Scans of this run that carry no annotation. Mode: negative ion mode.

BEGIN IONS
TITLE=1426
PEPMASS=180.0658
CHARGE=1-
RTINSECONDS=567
63.0551 18
72.0080 137
74.0236 14
77.9807 30
77.9873 25
77.9925 97
77.9972 18
77.9999 22
78.0047 77
78.0141 82
78.0231 40
78.0285 29
93.0335 161
99.9023 17
107.0490 17
119.0493 297
121.8391 28
121.8512 33
121.8625 80
121.8749 61
121.8857 62
121.8937 21
121.9033 91
121.9132 20
121.9225 38
128.9151 30
128.9275 27
162.0549 19
163.0394 661
180.0661 999
END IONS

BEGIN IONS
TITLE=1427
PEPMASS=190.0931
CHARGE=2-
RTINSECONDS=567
58.3146 24
61.6227 28
63.6668 24
75.0118 144
77.9692 27
77.9779 31
77.9820 44
77.9900 67
77.9952 51
77.9984 38
78.0031 105
78.0086 52
78.0132 87
78.0196 83
78.0284 47
93.7288 28
95.5900 36
97.5683 27
99.0539 149
110.2747 50
110.2827 27
110.3159 25
112.7132 27
121.8340 38
121.8485 38
121.8588 153
121.8729 67
121.8836 189
121.9039 166
121.9148 35
121.9240 41
127.0761 315
128.6253 56
172.0696 636
182.2938 36
190.0934 999
END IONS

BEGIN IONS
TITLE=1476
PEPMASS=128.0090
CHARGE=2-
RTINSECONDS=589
53.0481 66
71.3947 56
77.9774 110
77.9825 144
77.9924 382
78.0024 223
78.0073 148
78.0148 398
78.0197 77
78.0278 140
93.7380 77
105.2304 59
106.8992 68
110.7473 149
110.7565 106
112.2972 69
121.8389 109
121.8492 100
121.8581 446
121.8780 420
121.8881 110
121.9023 418
121.9274 137
128.0094 999
END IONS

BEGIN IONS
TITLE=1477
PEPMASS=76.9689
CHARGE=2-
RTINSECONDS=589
54.4309 9
59.9663 41
60.1893 8
64.5062 9
73.9919 12
74.5101 8
76.9690 999
80.5012 11
94.9796 434
END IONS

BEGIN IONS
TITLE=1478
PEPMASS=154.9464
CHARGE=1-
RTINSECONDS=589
76.9693 16
77.9834 34
77.9886 27
77.9926 56
77.9986 48
78.0081 69
78.0144 54
78.0201 31
78.0273 32
78.0319 26
78.0406 21
78.0523 19
87.1228 16
121.8370 18
121.8481 29
121.8661 65
121.8846 122
121.8934 21
121.9086 77
121.9318 20
142.1702 17
154.9466 999
END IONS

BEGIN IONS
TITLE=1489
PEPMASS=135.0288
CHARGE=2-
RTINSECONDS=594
52.4895 76
72.9920 201
74.7342 73
75.0078 999
77.9639 76
77.9792 111
77.9852 80
77.9923 425
77.9971 143
78.0056 201
78.0097 242
78.0166 316
78.0212 119
78.0267 167
83.8681 75
89.2763 78
95.8417 109
102.4670 72
110.5267 73
110.5629 163
110.5726 115
121.8367 118
121.8525 160
121.8634 228
121.8788 475
121.8885 173
121.8989 433
121.9207 119
128.9589 69
128.9703 79
135.0291 463
END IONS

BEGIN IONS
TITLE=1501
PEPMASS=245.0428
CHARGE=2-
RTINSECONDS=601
54.2124 17
57.5911 17
68.2009 23
77.9821 29
77.9896 81
78.0030 91
78.0070 41
78.0128 99
78.0218 50
78.0278 20
78.9580 684
82.6790 21
95.7613 22
96.9686 46
110.4685 21
110.4771 34
110.4900 28
121.8393 23
121.8526 81
121.8793 134
121.8981 86
121.9168 30
121.9278 32
128.2022 23
152.9951 676
171.0059 247
182.6192 22
213.0473 36
223.1072 17
245.0432 999
END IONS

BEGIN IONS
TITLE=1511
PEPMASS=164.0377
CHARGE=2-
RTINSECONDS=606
54.1616 198
63.9613 167
76.9688 208
77.2894 182
77.9657 188
77.9807 379
77.9894 659
77.9948 400
78.0040 875
78.0158 789
78.0218 221
78.0271 340
79.9561 425
93.7314 179
93.7372 218
95.6365 194
100.0392 386
110.3272 229
110.3370 233
121.8118 209
121.8310 234
121.8587 890
121.8758 999
121.8987 953
121.9091 388
121.9212 177
121.9688 186
128.6878 217
164.0379 293
END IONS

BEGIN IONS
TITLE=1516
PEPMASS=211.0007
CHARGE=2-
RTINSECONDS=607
59.5035 8
62.9631 37
77.9573 6
77.9794 11
77.9872 9
77.9922 34
77.9999 10
78.0051 32
78.0148 38
78.0259 15
78.9580 355
95.8840 7
95.8914 7
96.9687 64
110.6056 10
110.6143 12
120.9687 66
121.8150 7
121.8322 9
121.8579 30
121.8724 12
121.8821 48
121.9027 38
121.9226 7
129.0241 9
129.0379 7
144.4061 6
182.8463 8
182.8712 6
207.6115 6
211.0011 999
213.9590 13
END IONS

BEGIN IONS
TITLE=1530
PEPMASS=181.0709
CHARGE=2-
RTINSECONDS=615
59.0128 426
65.4444 46
71.0128 469
73.0284 168
73.1069 42
77.9793 131
77.9923 229
77.9997 111
78.0050 82
78.0105 64
78.0157 206
78.0257 154
85.0285 56
86.3592 42
89.0235 182
94.0379 46
95.7652 48
101.0236 392
110.4747 91
110.4830 74
110.4923 81
113.0241 66
121.8318 125
121.8562 279
121.8719 75
121.8827 239
121.9024 282
121.9225 108
128.8792 57
161.1613 47
181.0714 999
END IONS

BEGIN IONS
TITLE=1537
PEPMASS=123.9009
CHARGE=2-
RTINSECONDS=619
77.9546 51
77.9627 82
77.9693 44
77.9784 89
77.9834 42
77.9866 78
77.9920 151
77.9960 76
78.0004 158
78.0052 86
78.0118 190
78.0163 48
78.0220 123
78.0275 60
78.0453 49
94.7294 47
95.7950 67
95.8035 48
110.5165 73
110.5277 40
120.9977 52
121.7804 47
121.7979 51
121.8090 82
121.8265 50
121.8380 75
121.8554 213
121.8631 67
121.8813 211
121.8893 245
121.9038 159
121.9124 66
121.9240 47
121.9701 53
123.9010 999
END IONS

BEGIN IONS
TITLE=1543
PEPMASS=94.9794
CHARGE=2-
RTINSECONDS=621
76.9690 999
77.9798 12
77.9889 20
77.9945 11
77.9990 11
78.0043 29
78.0107 13
78.0157 16
78.0179 18
94.9796 562
END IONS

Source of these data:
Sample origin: Mus musculus
MS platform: Thermo Q Exactive HF hybrid Orbitrap
Treatment: DRP-104 (sirpiglenastat, DON pro-drug)
Material: cultured cells
Sample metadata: chromatography: HILIC; SeQuant ZIC- pHILIC (150 x 2.1mm, 5um)
Title: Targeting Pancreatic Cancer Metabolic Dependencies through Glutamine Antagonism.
